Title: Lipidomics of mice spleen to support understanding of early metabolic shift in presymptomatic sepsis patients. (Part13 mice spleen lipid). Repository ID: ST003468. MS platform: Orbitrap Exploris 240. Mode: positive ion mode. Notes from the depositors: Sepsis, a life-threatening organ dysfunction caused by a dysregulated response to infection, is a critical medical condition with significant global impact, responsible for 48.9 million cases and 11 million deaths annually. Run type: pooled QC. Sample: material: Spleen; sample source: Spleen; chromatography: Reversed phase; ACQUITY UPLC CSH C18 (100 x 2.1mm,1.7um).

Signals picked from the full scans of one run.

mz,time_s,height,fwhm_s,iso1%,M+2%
819.636,570,4.3e5,6,-,-
399.770,570,6.0e5,14,-,-
1107.169,571,5.0e6,11,68,28
1076.286,571,1.2e6,11,65,-
1074.287,571,1.1e6,11,103,-
783.067,571,8.0e5,8,-,-
779.560,571,5.6e5,9,-,-
912.527,571,5.6e5,13,-,-
866.267,572,2.9e6,8,-,-
862.329,572,2.7e6,10,-,-
1162.232,572,2.6e6,9,53,-
1160.233,572,2.3e6,10,97,-
784.575,572,1.5e6,14,-,-
985.238,572,1.2e6,17,81,68
984.239,572,1.1e6,18,-,-
757.621,572,9.6e5,8,-,-
761.678,572,9.4e5,11,-,-
893.298,572,7.8e5,15,-,-
842.207,572,6.4e5,9,-,-
833.294,572,6.2e5,10,-,-
818.639,572,5.9e5,5,-,-
798.598,572,5.5e5,14,-,-
1148.303,572,5.2e5,7,-,-
308.025,572,4.3e5,5,-,-
813.550,572,4.3e5,6,-,-
860.329,572,4.5e6,10,-,-
203.086,572,1.9e6,9,-,-
359.029,572,1.6e6,10,35,-
833.673,572,8.3e5,13,64,-
204.573,572,8.1e5,8,-,-
820.147,572,7.7e5,5,-,-
758.222,572,5.6e5,10,-,-
372.102,572,5.5e5,6,-,-
1148.213,572,4.8e5,12,-,-
875.343,573,5.2e6,10,76,-
891.212,573,4.9e6,13,-,-
893.212,573,3.3e6,13,-,-
299.062,573,2.7e6,9,23,-
820.359,573,1.8e6,10,-,-
910.227,573,1.1e6,12,73,-
415.037,573,9.3e5,7,-,-
285.010,573,6.8e5,7,-,-
844.293,573,6.3e5,5,-,-
204.823,573,5.9e5,10,-,-
1165.230,573,5.4e5,8,-,-
281.051,573,5.3e5,11,-,-
741.195,574,5.2e6,8,67,58
956.280,574,4.7e6,12,-,-
839.211,574,2.1e6,11,78,54
931.197,574,1.7e6,10,-,-
355.070,574,1.7e6,10,-,-
845.291,574,1.6e6,8,-,-
832.294,574,1.1e6,5,-,-
820.408,574,9.1e5,9,-,-
908.240,574,9.0e5,6,-,-
268.978,574,8.6e5,10,-,-
445.120,574,8.5e5,10,-,-
429.089,574,8.4e5,10,-,-
845.540,574,7.4e5,12,-,-
204.817,574,5.2e5,9,-,-
730.537,574,5.2e5,10,-,-
861.330,574,3.5e6,10,-,-
819.177,574,3.4e6,9,-,-
864.266,574,3.4e6,8,84,-
820.176,574,2.9e6,9,52,27
969.298,574,2.5e6,10,82,56
503.107,574,1.1e6,6,39,-
803.256,574,7.1e5,10,72,75
1062.215,574,6.2e5,8,105,104
205.072,574,5.1e5,10,-,-
204.567,574,4.9e5,10,-,-
874.342,575,6.1e6,10,-,-
892.213,575,4.0e6,12,-,-
801.161,575,3.5e6,12,79,59
947.180,575,2.1e6,10,72,92
863.326,575,1.7e6,6,53,-
859.306,575,1.3e6,10,-,-
867.264,575,1.2e6,9,69,-
909.231,575,1.1e6,12,-,-
834.295,575,7.5e5,10,-,-
225.043,575,4.8e5,10,-,-
430.089,575,4.5e5,9,-,-
877.341,575,2.1e6,9,57,29
932.202,575,1.9e6,10,88,50
744.259,575,8.0e5,9,44,-
852.301,575,5.3e5,9,-,-
843.204,575,4.5e5,5,-,-
870.293,575,4.3e5,6,-,-
982.312,576,6.0e6,11,97,86
968.295,576,2.8e6,11,-,-
915.117,576,2.1e6,9,-,-
1044.203,577,4.4e6,13,91,-
957.280,577,2.9e6,12,56,23
783.638,577,1.2e6,14,51,-
901.182,577,6.7e5,10,-,-
972.293,577,6.4e5,10,-,-
356.071,577,4.8e5,11,-,-
954.281,577,6.5e6,10,81,-
1028.298,577,7.6e5,6,78,-
894.300,577,7.0e5,16,-,-
876.183,577,6.7e5,6,-,-
912.224,577,6.0e5,13,-,-
777.563,578,7.8e5,10,-,-
987.309,578,7.0e5,12,-,-
965.230,578,5.6e5,5,85,-
919.114,578,4.8e5,5,-,-
1000.268,579,4.9e6,8,86,89
752.559,579,3.2e6,14,49,15
1048.202,579,1.6e6,14,68,-
1101.267,579,1.5e6,12,84,62
1056.330,579,1.1e6,9,98,99
1031.172,579,1.0e6,18,62,-
936.305,579,1.9e6,9,88,77
1028.173,579,1.6e6,18,95,89
1100.267,579,1.2e6,12,-,-
762.547,579,6.6e5,9,-,-
875.182,579,6.0e5,8,-,-
983.246,580,5.6e5,8,-,-
776.558,581,1.5e6,12,-,-
862.633,583,9.8e5,12,-,-
1072.231,583,6.8e5,11,-,-
612.612,583,1.4e6,8,-,-
576.475,585,1.8e6,7,44,16
863.636,585,5.1e5,10,44,-
768.554,585,5.0e6,10,44,15
611.609,585,3.0e6,8,-,-
1133.202,585,2.0e6,8,106,63
1132.201,585,1.6e6,11,-,-
732.590,585,1.1e6,12,45,-
1098.013,585,1.1e6,5,85,32
1005.247,585,8.2e5,6,49,-
952.301,585,7.8e5,15,81,-
597.595,585,4.8e5,7,-,-
790.560,586,5.3e6,12,46,-
795.609,586,5.7e5,8,-,-
1179.187,586,4.5e5,10,101,-
1160.232,586,2.4e6,10,108,-
1146.216,586,8.3e5,8,113,-
907.243,586,8.1e5,9,78,-
300.145,586,4.9e5,133,-,-
720.549,587,6.4e5,9,-,-
814.535,588,1.3e6,10,-,-
811.704,588,6.0e5,7,-,-
1178.188,588,4.3e5,10,-,-
883.689,588,6.0e5,10,66,-
779.577,588,5.1e5,14,-,-
371.240,588,4.8e5,12,-,-
865.641,588,4.3e5,9,-,-
848.556,589,2.1e6,8,57,22
900.572,589,5.1e5,8,-,-
770.606,590,2.5e6,10,52,14
894.553,590,7.1e5,11,66,-
815.538,590,6.6e5,10,-,-
869.655,590,4.7e5,8,-,-
778.575,590,8.6e5,13,-,-
930.266,590,6.8e5,6,-,-
824.557,590,5.4e5,10,74,-
790.610,590,4.2e5,8,-,-
966.318,590,4.2e5,31,-,-
1165.138,590,4.2e5,9,-,-
808.584,591,2.2e6,11,55,-
919.114,591,2.2e6,10,-,-
903.140,591,9.3e5,10,59,-
1194.219,591,7.5e5,7,-,-
982.331,591,6.3e5,6,-,-
1085.235,591,6.2e5,12,-,-
941.233,592,1.0e6,10,49,-
1196.219,592,6.5e5,11,77,56
1166.134,592,5.7e5,7,50,-
865.248,592,4.3e5,7,-,-
877.160,592,3.6e6,13,88,69
921.204,592,2.4e6,8,-,-
863.254,592,1.1e6,8,-,-
1164.139,592,4.3e5,8,-,-
920.113,593,8.4e5,8,60,-
868.652,593,5.0e5,10,-,-
967.320,593,4.6e5,25,-,-
900.141,594,2.6e6,10,-,-
862.253,594,1.2e6,8,-,-
895.072,594,9.1e5,9,90,46
896.092,594,6.9e5,7,-,-
796.575,594,4.4e5,20,-,-
901.134,594,2.8e6,10,53,-
908.198,594,1.0e6,8,68,-
864.252,594,8.1e5,10,-,-
899.139,595,2.8e6,10,-,-
920.202,595,2.4e6,8,-,-
955.245,595,8.6e5,10,-,-
1195.220,595,6.6e5,11,-,-
818.568,595,6.2e5,10,-,-
820.621,596,4.7e5,14,-,-
1065.133,596,6.0e5,10,-,-
692.523,597,1.1e6,10,38,-
1066.134,597,7.3e5,10,91,63
809.653,597,5.8e5,10,-,-
1086.246,598,9.9e5,12,104,91
852.250,598,2.1e6,54,-,-
1100.266,598,1.9e6,11,105,104
854.249,598,5.6e5,15,44,-
815.214,599,3.2e6,9,77,62
1073.235,599,2.1e6,10,85,59
1072.234,599,1.9e6,10,-,-
878.285,599,4.8e5,11,83,79
937.306,601,9.1e5,14,-,-
796.621,602,1.0e6,19,-,-
936.306,603,1.1e6,14,-,-
1008.206,603,5.5e5,5,90,64
1007.197,603,4.8e5,4,-,-
878.241,603,4.3e5,9,-,-
1023.176,604,5.6e5,13,-,-
797.625,604,5.3e5,17,-,-
938.305,605,8.3e5,14,61,-
1058.311,606,2.6e6,11,93,93
1031.280,606,2.6e6,14,94,55
1024.178,606,5.9e5,10,91,55
1002.247,607,4.2e6,11,89,90
760.238,607,4.0e6,11,66,56
750.544,607,1.7e6,11,49,-
1046.291,607,8.4e5,11,59,32
733.623,607,4.5e5,11,-,-
1030.280,609,3.0e6,16,-,-
1044.293,609,1.9e6,13,71,-
1074.296,609,5.0e5,9,-,-
1076.292,610,6.1e5,10,57,-
768.554,610,5.4e5,11,-,-
1075.296,611,5.6e5,10,-,-
1040.300,611,4.6e6,10,97,90
991.185,611,2.3e6,10,63,39
990.192,611,1.9e6,10,-,-
748.586,611,1.8e6,12,45,20
967.211,611,1.6e6,11,85,82
795.610,611,6.8e5,10,-,-
998.248,611,6.4e5,10,101,-
989.185,612,1.4e6,10,-,-
1000.259,612,7.7e5,11,78,-
1026.284,613,5.5e6,11,95,90
1005.167,613,5.2e6,10,96,96
809.586,613,1.4e6,10,-,-
1011.252,613,1.3e6,8,-,-
1010.254,613,9.5e5,9,-,-
726.543,613,8.9e5,10,47,-
794.607,614,1.3e6,10,-,-
824.557,614,5.3e5,8,41,-
1255.187,614,4.6e5,30,-,-
808.583,615,2.7e6,10,-,-
870.553,615,6.1e5,11,-,-
786.697,615,6.0e5,11,52,-
1196.220,616,4.5e5,9,-,-
718.538,617,4.4e6,16,43,14
1070.219,617,5.8e5,9,-,-
685.435,619,4.3e5,14,42,-
728.230,620,3.6e6,9,65,52
1087.251,620,2.1e6,10,81,52
1086.250,620,1.8e6,9,-,-
862.632,620,8.6e5,13,-,-
722.529,620,7.4e5,20,-,-
1065.133,620,5.8e5,10,89,97
1072.234,621,4.8e6,9,99,92
1071.218,621,6.8e5,10,-,-
1132.201,624,1.1e6,7,89,-
1150.305,624,5.5e5,10,86,-
776.558,624,4.4e5,8,-,-
795.181,624,4.4e5,5,-,-
1104.171,624,4.8e6,10,99,98
802.284,624,3.0e6,7,79,65
1135.200,624,7.7e5,8,-,-
816.303,624,7.2e5,7,-,-
1147.216,624,5.5e5,3,-,-
760.237,625,2.3e6,12,62,57
879.264,625,1.5e6,10,-,-
1109.169,625,8.0e5,7,63,-
1148.306,625,6.2e5,9,-,-
1160.232,626,3.8e6,8,-,-
840.172,626,1.6e6,6,-,-
968.300,626,5.4e5,7,-,-
855.150,626,5.6e6,10,76,72
876.266,626,4.3e6,8,89,72
926.253,626,2.8e6,9,-,-
890.282,626,2.0e6,8,-,-
839.173,626,1.7e6,8,-,-
891.213,626,9.3e5,3,-,-
1107.169,627,3.4e6,10,59,-
982.313,627,3.0e6,6,85,-
841.172,627,2.1e6,5,-,-
891.283,627,2.0e6,6,77,-
954.280,627,1.2e6,7,-,-
956.280,627,1.0e6,7,-,-
1161.233,628,3.8e6,8,105,71
985.311,628,1.2e6,5,59,-
928.251,628,2.1e6,10,-,-
746.260,628,1.3e6,8,-,-
880.258,628,9.0e5,6,-,-
744.260,630,2.2e6,10,-,-
860.236,630,2.0e6,12,-,-
840.217,630,4.8e6,8,30,-
1025.301,630,4.5e6,12,-,-
1039.315,630,4.3e6,12,-,-
285.010,630,4.2e6,12,-,-
1012.304,630,2.8e6,12,78,-
1032.317,630,2.4e6,14,42,-
1001.424,631,6.2e6,12,54,-
718.575,631,3.7e6,13,55,-
1000.463,631,3.7e6,12,56,-
249.577,631,2.6e6,11,-,-
249.568,631,1.6e6,12,-,-
341.018,631,1.4e6,13,-,-
266.999,631,1.2e6,11,-,-
1015.305,632,1.6e6,10,-,-
250.068,632,1.6e6,7,-,-
929.250,632,1.6e6,10,-,-
301.058,632,1.2e6,6,-,-
1044.337,632,4.6e6,12,45,-
998.075,632,2.3e6,6,-,-
250.076,632,2.0e6,11,-,-
1049.300,632,1.6e6,12,-,-
1007.231,632,1.6e6,7,-,-
745.623,632,1.4e6,8,-,-
227.022,632,1.3e6,8,-,-
966.248,633,5.9e6,9,-,-
429.089,633,4.1e6,8,29,-
371.101,633,3.6e6,10,33,-
308.026,633,2.7e6,11,-,-
361.026,633,2.4e6,11,-,-
415.037,633,2.1e6,11,-,-
281.051,633,1.6e6,13,-,-
223.064,633,1.5e6,10,-,-
203.086,634,6.5e6,13,-,-
268.978,634,6.2e6,10,-,-
790.536,634,4.1e6,12,39,-
1024.304,634,3.0e6,8,-,-
249.826,634,2.2e6,12,-,-
983.265,634,2.1e6,10,-,-
249.818,634,1.7e6,10,-,-
250.318,634,1.3e6,9,-,-
445.120,634,2.6e6,8,-,-
998.502,634,2.4e6,9,-,-
344.976,634,2.2e6,7,-,-
806.502,634,1.9e6,3,-,-
1050.302,634,1.9e6,8,89,-
766.580,634,1.7e6,6,-,-
250.325,634,1.6e6,12,-,-
227.450,634,1.2e6,6,-,-
1103.267,634,1.2e6,12,-,-
225.043,635,3.1e6,10,-,-
744.554,635,2.6e6,17,-,-
248.059,635,1.1e6,9,-,-
1342.927,635,3.8e6,7,88,44
1001.462,635,1.9e6,4,-,-
750.558,636,6.0e6,10,52,-
1014.304,636,2.0e6,12,-,-
734.570,636,1.2e6,6,-,-
706.496,637,3.6e6,6,44,-
748.585,637,3.4e6,12,-,-
745.556,637,1.6e6,9,-,-
721.507,637,1.4e6,4,-,-
1370.959,637,1.1e6,5,-,-
857.147,637,9.9e5,6,-,-
760.586,638,1.3e6,8,-,-
702.413,639,2.7e6,8,-,-
749.588,639,1.7e6,12,-,-
269.978,639,8.2e5,5,-,-
694.497,639,8.2e5,6,-,-
954.280,639,6.0e5,5,-,-
724.535,640,1.7e6,7,-,-
929.251,640,7.8e5,8,-,-
701.410,641,5.9e6,8,-,-
794.569,641,5.4e6,10,47,-
821.626,641,7.3e5,3,-,-
798.629,642,7.7e5,10,-,-
1194.221,642,6.3e5,43,-,-
610.624,642,5.0e5,8,-,-
1160.232,642,4.8e5,6,-,-
818.279,643,1.2e6,20,-,-
968.305,643,4.5e5,6,-,-
1197.220,643,5.8e5,9,76,-
796.621,644,4.0e6,13,63,-
990.235,644,2.3e6,9,-,-
796.576,644,8.9e5,9,-,-
1007.165,644,4.8e5,10,-,-
703.214,644,4.8e5,36,-,-
704.213,644,4.5e5,8,-,-
1014.261,645,2.8e6,10,-,-
1043.297,645,1.2e6,8,75,-
820.622,645,1.1e6,14,-,-
951.199,645,1.1e6,9,-,-
950.201,645,1.0e6,6,-,-
628.195,645,6.0e5,61,-,-
878.245,645,9.9e5,8,87,77
949.199,646,9.6e5,10,-,-
991.237,646,5.6e5,11,-,-
937.306,646,5.4e5,9,-,-
1006.171,646,5.0e5,12,-,-
1005.167,646,4.5e5,9,-,-
1040.306,647,2.1e6,7,84,87
1015.262,647,1.7e6,10,63,33
1012.261,647,3.2e6,10,92,-
1010.251,647,4.2e5,9,-,-
936.306,648,5.9e5,9,-,-
819.279,649,6.9e5,22,-,-
540.535,650,5.9e5,11,55,-
